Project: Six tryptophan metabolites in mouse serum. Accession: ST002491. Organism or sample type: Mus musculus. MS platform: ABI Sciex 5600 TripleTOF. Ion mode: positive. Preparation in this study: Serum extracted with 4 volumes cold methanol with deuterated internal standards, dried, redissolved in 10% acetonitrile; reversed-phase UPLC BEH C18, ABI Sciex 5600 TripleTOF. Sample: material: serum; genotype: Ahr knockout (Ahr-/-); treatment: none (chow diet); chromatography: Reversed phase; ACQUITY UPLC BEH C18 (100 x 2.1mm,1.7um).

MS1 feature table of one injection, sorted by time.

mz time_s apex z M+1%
305.1281 560 2.4e2 - -
324.1830 560 2.3e2 - -
622.2343 560 2.1e2 - -
583.3405 560 2.1e2 - -
327.1411 562 8.3e2 - -
625.3747 562 7.7e2 - -
285.1096 562 5.3e2 - -
285.6122 562 4.7e2 2 42
637.1973 562 4.2e2 - -
816.5626 562 4.1e2 - -
615.2271 562 3.4e2 - -
399.2002 562 2.2e2 - -
325.1625 565 9.9e2 - -
822.3821 565 7.8e2 1 77
819.8832 565 7.4e2 - -
545.7237 565 7.3e2 - -
918.5068 565 6.2e2 - -
816.4489 565 6.0e2 - -
569.7122 565 4.8e2 - -
815.3952 565 4.2e2 - -
803.4028 565 4.1e2 - -
918.1253 565 3.3e2 - -
291.1520 565 2.7e2 - -
249.1102 565 2.0e2 - -
309.2037 565 1.9e2 - -
318.0823 565 1.9e2 - -
119.0861 565 1.8e2 - -
535.2668 567 1.3e3 2 77
276.1044 567 1.3e3 2 56
572.2189 567 1.2e3 1 55
553.7448 567 1.2e3 - -
297.1206 567 1.1e3 - -
277.6266 567 1.0e3 2 32
267.0987 567 9.6e2 2 42
306.1264 567 9.4e2 - -
524.7439 567 9.0e2 2 84
792.9178 567 8.6e2 2 108
287.6123 567 8.6e2 - -
806.9205 567 8.6e2 1 60
554.7496 567 7.9e2 - -
827.8574 567 7.9e2 - -
533.7517 567 7.7e2 - -
817.9080 567 7.5e2 - -
486.6372 567 7.3e2 - -
308.1250 567 6.8e2 2 63
561.3608 567 5.4e2 - -
570.7161 567 4.8e2 - -
561.7296 567 4.4e2 2 89
269.6374 567 4.0e2 - -
656.2575 567 3.9e2 - -
521.2746 567 3.9e2 - -
515.7407 567 3.9e2 2 92
571.7177 567 3.7e2 - -
584.0748 567 3.4e2 - -
560.7630 567 2.9e2 - -
826.8527 567 2.8e2 - -
507.2344 567 2.7e2 - -
278.6097 567 2.5e2 - -
799.4036 567 2.4e2 - -
266.0991 567 2.1e2 - -
506.7337 567 1.9e2 - -
295.6184 567 1.8e2 - -
323.1417 567 1.6e2 - -
628.2477 570 9.4e2 - -
391.2855 570 9.2e2 - -
298.1406 570 7.8e2 2 58
450.2685 570 7.2e2 - -
803.9072 570 6.9e2 2 100
527.7884 570 6.9e2 - -
507.3159 570 6.9e2 - -
629.2473 570 6.3e2 - -
546.2648 570 6.3e2 - -
610.2385 570 6.3e2 - -
551.2003 570 6.1e2 - -
654.2744 570 6.0e2 - -
478.7558 570 5.9e2 - -
275.1064 570 5.8e2 - -
549.2716 570 5.7e2 - -
337.2534 570 5.6e2 - -
564.9117 570 5.6e2 - -
669.4036 570 5.4e2 - -
527.2876 570 5.4e2 - -
526.2625 570 5.4e2 - -
607.4389 570 5.4e2 - -
285.1682 570 5.0e2 - -
504.7638 570 4.9e2 - -
541.7568 570 4.5e2 - -
592.2247 570 4.5e2 - -
567.2155 570 4.4e2 - -
568.2186 570 4.0e2 - -
814.9048 570 3.7e2 - -
117.9340 570 3.5e2 - -
240.6425 570 2.4e2 - -
251.1256 572 1.3e3 - -
427.1943 572 1.2e3 - -
520.2696 572 5.0e2 - -
522.8938 572 4.6e2 - -
290.1520 572 3.7e2 - -
162.0757 572 2.6e2 - -
834.3821 572 2.5e2 - -
